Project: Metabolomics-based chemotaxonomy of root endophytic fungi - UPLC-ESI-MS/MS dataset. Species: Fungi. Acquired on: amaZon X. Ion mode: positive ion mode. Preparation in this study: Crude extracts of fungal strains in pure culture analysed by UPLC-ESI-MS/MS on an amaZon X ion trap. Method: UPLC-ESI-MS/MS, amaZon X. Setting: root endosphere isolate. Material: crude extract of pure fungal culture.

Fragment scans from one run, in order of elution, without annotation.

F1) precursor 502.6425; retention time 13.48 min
mz | abundance
--- | ---
456.3244 | 13
457.2806 | 7
483.3503 | 6
484.3521 | 100
485.3281 | 38

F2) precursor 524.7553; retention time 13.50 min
mz | abundance
--- | ---
270.2756 | 63
283.2504 | 85
327.1813 | 100
339.1789 | 53
451.3543 | 22
479.3716 | 26
505.3178 | 26
507.3441 | 72
508.4116 | 28
509.3407 | 70

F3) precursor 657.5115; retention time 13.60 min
mz | abundance
--- | ---
300.3171 | 5
313.2036 | 6
357.2879 | 7
381.2843 | 10
415.2192 | 6
621.5258 | 13
638.9063 | 5
639.3933 | 100
640.4444 | 32
641.3952 | 5

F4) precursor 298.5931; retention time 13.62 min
mz | abundance
--- | ---
130.1305 | 94
184.0528 | 60
241.2306 | 48
250.8984 | 56
267.9620 | 46
268.2072 | 85
279.1469 | 45
280.2845 | 62
281.0539 | 65
286.1947 | 100

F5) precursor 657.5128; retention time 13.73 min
mz | abundance
--- | ---
300.3200 | 13
357.0978 | 12
381.3515 | 23
415.1723 | 11
459.2669 | 23
603.4335 | 12
621.5766 | 20
639.4813 | 100
640.3522 | 43
641.3274 | 29

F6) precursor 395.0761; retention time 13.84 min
mz | abundance
--- | ---
251.1568 | 39
268.1422 | 32
269.1370 | 32
293.1916 | 38
307.2074 | 18
311.2083 | 100
312.1899 | 17
325.2286 | 17
377.2789 | 95
378.3021 | 20

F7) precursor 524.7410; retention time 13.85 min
mz | abundance
--- | ---
270.3154 | 8
327.1647 | 37
467.3507 | 7
479.2978 | 5
506.4012 | 5
506.7321 | 7
507.3536 | 100
508.3042 | 27
508.4947 | 5
509.3548 | 31

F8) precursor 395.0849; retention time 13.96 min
mz | abundance
--- | ---
268.1178 | 23
269.1349 | 31
293.1697 | 31
311.2238 | 51
325.2213 | 16
375.2647 | 30
376.2851 | 36
377.2960 | 100
378.3046 | 17
379.2390 | 12

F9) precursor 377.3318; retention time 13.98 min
mz | abundance
--- | ---
151.0893 | 34
157.0872 | 35
185.0826 | 30
195.1079 | 38
197.0935 | 25
211.1182 | 26
251.1822 | 100
293.2040 | 82
305.2087 | 30
361.2774 | 28

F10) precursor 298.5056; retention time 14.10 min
mz | abundance
--- | ---
115.9905 | 51
133.0529 | 100
155.0531 | 70
162.9906 | 67
176.9905 | 57
184.1452 | 30
186.2093 | 54
218.0525 | 50
250.7418 | 56
268.2781 | 30

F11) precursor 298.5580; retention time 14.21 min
mz | abundance
--- | ---
149.0531 | 68
184.0532 | 44
186.8656 | 31
189.1155 | 27
198.9747 | 28
250.7652 | 22
252.7991 | 46
262.9282 | 31
279.1684 | 100
283.8346 | 23

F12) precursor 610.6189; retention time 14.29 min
mz | abundance
--- | ---
268.9398 | 9
284.9775 | 9
355.0268 | 100
356.0350 | 27
357.0309 | 10
